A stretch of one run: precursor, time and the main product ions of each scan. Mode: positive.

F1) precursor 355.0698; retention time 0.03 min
strong (>30%): 91.0569 268.9781 285.0089 303.0195 355.0690
medium (5-30%): 73.0469 109.0679 114.0731 286.9891 339.0397
weak (<5%): 54.9453 57.9135 66.9790 76.9704 128.1147 133.0601 139.0714 144.1785 156.1651 184.8581 209.2380 216.8769 248.7587 286.1168

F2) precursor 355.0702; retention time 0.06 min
strong (>30%): 91.0569 268.9774 285.0088 303.0191 355.0687
medium (5-30%): 73.0463 114.0726 286.9887
weak (<5%): 64.0630 118.1355 166.0008 263.8744 304.9981

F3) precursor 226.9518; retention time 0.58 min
strong (>30%): 98.9192 100.1115 166.9152 209.1644
medium (5-30%): 51.9307 59.0060 64.0063 64.0803 111.0442 159.8933 163.0754 191.0701 199.1117 210.8572

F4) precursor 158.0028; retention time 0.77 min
strong (>30%): 125.0020
medium (5-30%): 97.0071 106.9914 158.0024
weak (<5%): 130.0074 143.0127 148.0181

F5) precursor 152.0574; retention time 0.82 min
strong (>30%): 152.0562
weak (<5%): 110.0344 110.0594 124.0752 134.0596

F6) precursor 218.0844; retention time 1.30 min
strong (>30%): 218.0837
medium (5-30%): 100.0751
weak (<5%): 72.0439 145.0757 200.0695

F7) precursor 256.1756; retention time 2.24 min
strong (>30%): 156.1004 196.1326 210.1482 224.1257 227.1639 228.1002 229.7686 238.1044 238.1386 238.1779
medium (5-30%): 55.0648 65.9044 70.0227 80.9997 86.0958 97.8966 126.9546 165.8035 184.9658 192.1003 196.0959 220.0965 221.9243 239.0911

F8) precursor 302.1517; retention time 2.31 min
strong (>30%): 302.1506
medium (5-30%): 302.1748 302.2130

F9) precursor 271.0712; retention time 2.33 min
strong (>30%): 271.0703
weak (<5%): 153.0523 166.0858 211.1108 213.0735 235.0951 243.1121 253.0973 253.1578

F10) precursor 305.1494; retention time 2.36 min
strong (>30%): 259.1434 305.1509
weak (<5%): 259.1090 287.1026 287.1383

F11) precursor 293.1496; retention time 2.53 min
strong (>30%): 293.1501
medium (5-30%): 231.1484 249.1588 275.1379
weak (<5%): 110.0596 122.0596 124.0751 147.0913 154.0856 170.0802 177.1012 192.1007 230.1161 232.1312 233.1284 234.1115 247.1070 247.1447 248.1281 249.1244 257.1294 258.1139 261.1356 265.1194 265.1548 275.1030 276.1214

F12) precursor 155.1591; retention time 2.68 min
strong (>30%): 121.0976 155.1586
medium (5-30%): 91.0538 92.0600
weak (<5%): 93.0663

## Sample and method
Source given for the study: environmental samples
Acquired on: LTQ Orbitrap Elite
Latitude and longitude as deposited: 32.87 N, 117.26 W
Extract: PPL solid-phase extraction
Material: seawater or river water
Method: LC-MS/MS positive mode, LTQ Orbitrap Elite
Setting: surf zone
Dataset: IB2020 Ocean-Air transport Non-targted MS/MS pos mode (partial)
